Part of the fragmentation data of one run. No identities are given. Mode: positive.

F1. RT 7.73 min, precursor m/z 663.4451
383.137: 34%, 384.144: 13%, 439.206: 44%, 440.206: 41%
495.268: 100%, 496.272: 31%, 551.324: 69%, 552.328: 15%
553.339: 16%, 607.393: 27%

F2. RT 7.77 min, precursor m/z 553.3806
112.049: 3%, 263.197: 3%, 298.339: 6%, 313.179: 100%
314.181: 12%, 315.172: 5%, 317.129: 4%, 550.621: 44%
551.355: 4%, 551.636: 26%

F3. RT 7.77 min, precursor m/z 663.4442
129.102: 16%, 383.146: 16%, 439.197: 47%, 440.202: 12%
495.263: 100%, 496.264: 20%, 551.325: 68%, 552.329: 30%
607.399: 17%, 608.397: 17%

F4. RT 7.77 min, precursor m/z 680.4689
383.133: 22%, 439.202: 53%, 495.260: 100%, 496.270: 25%
551.327: 61%, 552.336: 56%, 607.386: 54%, 608.392: 37%
663.453: 30%, 664.462: 21%

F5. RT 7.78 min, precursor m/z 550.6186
263.194: 6%, 286.185: 7%, 298.345: 29%, 299.353: 7%
313.078: 6%, 313.175: 100%, 314.179: 5%, 454.663: 5%
481.399: 5%, 523.365: 5%

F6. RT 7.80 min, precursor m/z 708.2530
317.028: 12%, 333.057: 11%, 383.076: 10%, 433.115: 15%
607.378: 12%, 651.199: 14%, 667.232: 100%, 668.234: 29%
669.225: 50%, 670.227: 14%

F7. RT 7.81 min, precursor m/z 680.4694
383.136: 15%, 439.198: 37%, 440.198: 21%, 495.261: 100%
496.262: 24%, 551.321: 84%, 552.328: 19%, 607.387: 55%
608.386: 37%, 663.445: 13%

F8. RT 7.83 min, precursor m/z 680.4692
383.142: 20%, 439.192: 58%, 495.259: 100%, 496.263: 40%
551.323: 64%, 552.323: 25%, 607.378: 42%, 608.392: 23%
663.450: 34%, 677.412: 18%

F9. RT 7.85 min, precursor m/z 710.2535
299.008: 22%, 335.040: 22%, 383.094: 18%, 433.111: 18%
495.254: 38%, 552.332: 27%, 607.374: 18%, 667.230: 100%
668.234: 53%, 669.232: 53%

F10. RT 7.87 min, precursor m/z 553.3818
258.145: 15%, 263.181: 9%, 298.351: 13%, 299.345: 7%
313.180: 64%, 314.177: 14%, 315.167: 11%, 550.622: 100%
551.617: 82%, 553.379: 19%

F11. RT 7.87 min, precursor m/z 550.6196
263.198: 11%, 276.008: 7%, 298.341: 34%, 312.161: 8%
313.176: 27%, 485.330: 6%, 501.441: 8%, 547.338: 5%
550.623: 100%

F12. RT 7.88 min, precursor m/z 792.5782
127.066: 6%, 129.100: 100%, 130.102: 13%, 130.157: 67%
131.159: 26%, 136.109: 6%, 147.090: 5%, 151.082: 7%
338.882: 5%, 681.496: 6%

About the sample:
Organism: Pseudomonas aeruginosa
Instrument: microTOF LC
Strain: PA14
Genotype: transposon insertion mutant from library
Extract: ethyl acetate/methanol
Study: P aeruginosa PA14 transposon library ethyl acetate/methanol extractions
